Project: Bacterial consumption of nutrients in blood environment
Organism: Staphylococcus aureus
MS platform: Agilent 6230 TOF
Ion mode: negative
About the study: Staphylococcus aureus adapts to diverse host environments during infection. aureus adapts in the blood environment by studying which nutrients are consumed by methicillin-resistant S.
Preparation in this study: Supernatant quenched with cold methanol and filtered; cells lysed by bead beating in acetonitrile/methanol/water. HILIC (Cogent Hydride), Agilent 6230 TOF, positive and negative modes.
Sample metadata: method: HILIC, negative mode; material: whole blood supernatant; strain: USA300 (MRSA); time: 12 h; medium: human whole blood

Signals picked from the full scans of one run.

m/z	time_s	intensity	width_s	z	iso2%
939.627	383	1.6e4	75	-	-
643.886	383	6.8e3	69	-	-
1030.814	384	2.3e4	101	-	-
1025.802	384	1.1e4	110	-	-
949.828	384	8.8e3	99	-	-
915.835	384	8.4e3	101	-	-
554.903	384	8.2e3	109	-	-
136.988	384	6.6e3	13	-	-
1128.784	384	6.2e3	76	-	-
787.846	385	1.0e4	115	-	-
745.867	385	8.1e3	109	-	-
1065.808	386	8.5e3	26	-	-
1187.784	386	7.1e3	97	1	-
589.900	387	1.8e4	123	-	-
940.630	387	1.2e4	69	1	-
583.883	387	6.4e3	93	-	-
1119.785	388	9.2e3	98	-	-
821.839	389	9.8e3	74	-	-
1031.817	389	6.2e3	99	-	-
923.820	390	9.5e3	105	-	-
145.923	390	6.0e3	51	-	-
1085.804	391	8.8e3	95	-	-
747.492	391	8.4e3	79	-	-
847.847	391	8.3e3	101	-	-
198.012	392	7.6e3	37	-	-
963.830	392	5.9e3	101	-	-
386.939	393	6.2e3	74	-	-
855.833	394	1.0e4	109	-	-
648.854	394	6.4e3	80	-	-
686.864	394	6.1e3	71	-	-
218.942	395	9.9e3	23	-	-
779.860	395	9.4e3	104	-	-
1162.781	395	8.1e3	34	-	-
136.986	396	7.8e3	24	-	-
623.416	396	7.4e3	12	-	-
1026.800	396	6.4e3	74	-	-
815.478	396	6.2e3	109	-	-
753.851	397	1.0e4	113	1	-
658.889	397	7.0e3	120	-	-
651.871	398	1.0e4	118	-	-
957.814	399	1.0e4	106	-	-
646.855	400	1.4e4	163	-	-
1051.809	400	8.6e3	98	-	-
580.866	400	6.5e3	130	-	-
1065.921	403	1.8e4	67	1	-
889.827	403	9.8e3	111	-	-
617.877	403	7.8e3	88	-	-
1094.790	403	6.0e3	76	-	-
719.858	404	1.1e4	115	1	-
685.864	404	1.0e4	112	-	-
716.842	404	6.2e3	116	-	-
238.930	406	6.8e3	98	-	-
215.021	406	6.2e3	15	-	-
562.897	408	6.2e3	92	-	-
311.166	409	6.6e3	61	-	-
1135.771	409	6.2e3	44	-	-
1174.780	410	1.1e4	113	-	-
834.844	411	1.7e4	121	-	-
1004.806	411	9.8e3	40	-	-
1013.800	411	6.7e3	65	-	-
1038.804	413	1.3e4	81	-	-
1106.793	413	1.1e4	117	-	-
1140.782	413	9.8e3	37	-	-
1072.795	413	9.4e3	48	1	-
301.068	413	9.0e3	75	-	-
623.424	413	6.1e3	12	-	-
630.883	414	1.7e4	104	1	-
902.831	414	1.5e4	118	-	-
970.817	414	1.4e4	74	-	-
868.831	414	1.1e4	38	-	-
698.870	415	2.1e4	91	1	-
178.840	415	8.3e3	81	-	-
766.857	418	2.2e4	82	1	-
944.807	418	1.9e4	42	-	-
664.869	418	1.6e4	33	-	-
800.843	418	1.3e4	37	1	-
936.819	418	1.1e4	34	-	-
212.963	418	7.1e3	57	-	-
1067.781	418	6.7e3	20	-	-
835.352	418	6.0e3	88	-	-
965.807	418	6.0e3	41	-	-
727.847	418	5.9e3	48	-	-
1182.765	420	8.2e3	31	-	-
537.892	420	6.5e3	22	-	-
876.820	421	2.3e4	46	-	-
732.856	421	1.6e4	32	1	-
782.830	421	1.3e4	122	-	-
1080.783	421	1.3e4	50	1	-
1148.771	421	1.2e4	43	-	-
1054.778	421	8.3e3	86	-	-
1114.770	421	7.6e3	41	-	-
829.827	421	6.1e3	36	-	-
623.440	421	6.0e3	28	-	-
1190.756	422	7.3e3	82	1	-
198.012	423	6.8e3	46	-	-
136.988	424	8.2e3	4	-	-
910.812	425	8.7e3	27	-	-
1046.787	426	7.7e3	60	-	-
210.968	426	6.4e3	81	-	-
808.832	427	3.3e4	47	1	-
1012.795	427	1.5e4	43	-	-
608.318	427	8.8e3	16	-	-
1156.752	427	6.4e3	48	-	-
540.330	428	1.4e4	16	1	-
842.818	428	9.5e3	46	-	-
978.797	428	8.7e3	45	-	-
1122.767	428	8.4e3	85	-	-
596.879	428	7.1e3	34	-	-
744.293	428	6.8e3	10	-	-
676.307	429	7.6e3	14	-	-
170.944	430	9.1e3	110	-	-
240.086	430	6.7e3	16	-	-
136.985	431	1.1e4	5	-	-
952.791	431	7.5e3	39	-	-
918.805	432	1.1e4	103	1	-
1021.652	432	1.0e4	10	-	-
741.851	432	9.5e3	51	-	-
248.037	432	7.1e3	13	-	-
690.855	432	6.8e3	8	-	-
220.931	432	6.7e3	7	-	-
88.003	432	6.6e3	92	-	-
302.999	433	1.3e4	146	-	-
132.866	433	8.6e3	30	-	-
136.988	433	8.4e3	6	-	-
182.987	433	7.8e3	27	-	-
758.838	433	6.9e3	6	-	-
140.985	433	6.6e3	29	-	-
301.000	434	3.1e4	68	-	-
706.846	434	1.1e4	42	-	-
774.833	434	1.1e4	41	-	-
134.865	434	9.8e3	42	-	-
986.791	434	9.0e3	104	1	-
1020.778	434	7.0e3	41	-	-
1088.765	434	6.8e3	44	-	-
714.843	435	1.6e4	161	-	-
850.818	435	1.2e4	110	-	-
673.864	435	9.0e3	59	-	-
1164.742	435	8.9e3	43	-	-
605.877	435	8.9e3	56	-	-
537.888	435	7.3e3	41	-	-
248.039	437	1.0e4	14	-	-
1096.756	437	9.1e3	42	-	-
742.845	437	6.5e3	47	-	-
596.868	437	6.1e3	16	-	-
469.903	438	7.5e3	56	-	-
311.166	438	6.7e3	25	-	-
674.859	438	6.5e3	51	-	-
136.984	439	8.6e3	9	-	-
884.803	439	8.0e3	37	-	-
111.863	439	7.4e3	7	-	-
606.871	440	7.1e3	48	-	-
134.045	440	7.1e3	13	-	-
526.857	440	6.2e3	56	-	-
910.799	441	6.8e3	18	-	-
893.800	441	5.9e3	46	-	-
638.860	442	8.8e3	34	-	-
994.768	442	6.5e3	39	-	-
1002.765	444	7.4e3	37	-	-
1138.740	444	6.5e3	43	-	-
470.896	444	6.2e3	42	-	-
1023.755	445	6.9e3	20	1	-
306.918	445	6.0e3	15	-	-
824.807	446	2.6e4	40	1	23
182.985	446	7.3e3	10	-	-
756.819	447	3.3e4	43	-	-
538.884	447	7.4e3	54	-	-
605.142	447	6.0e3	244	-	-
960.781	448	1.4e4	43	-	-
680.841	448	1.0e4	37	-	-
748.827	448	1.0e4	33	1	-
816.815	448	9.3e3	39	-	-
798.803	449	1.1e4	48	1	-
858.795	449	8.0e3	31	2	-
1062.757	449	7.6e3	41	-	-
926.781	449	7.5e3	34	-	-
1018.742	449	6.6e3	44	-	-
1130.742	449	6.1e3	39	-	-
892.794	451	1.9e4	40	-	-
1028.768	451	1.1e4	42	-	-
757.824	451	8.3e3	48	-	-
934.777	451	8.3e3	42	1	-
1120.707	451	8.1e3	131	1	-
1070.752	451	7.4e3	38	-	-
1044.742	453	9.3e3	41	-	-
790.808	454	8.9e3	25	1	-
713.471	454	8.1e3	18	1	-
791.488	455	2.3e4	17	1	14
866.791	455	8.9e3	47	-	-
1112.731	455	8.0e3	35	1	53
1180.724	455	7.5e3	36	-	-
1104.742	455	6.5e3	38	-	-
1023.758	455	6.1e3	11	-	-
1078.733	455	6.1e3	28	1	-
182.988	456	6.6e3	12	-	-
832.790	457	7.4e3	26	1	-
900.776	457	6.7e3	30	1	-
976.756	458	1.2e4	33	1	-
690.834	458	7.7e3	37	-	-
950.753	458	6.3e3	38	-	-
1022.739	459	7.1e3	11	-	-
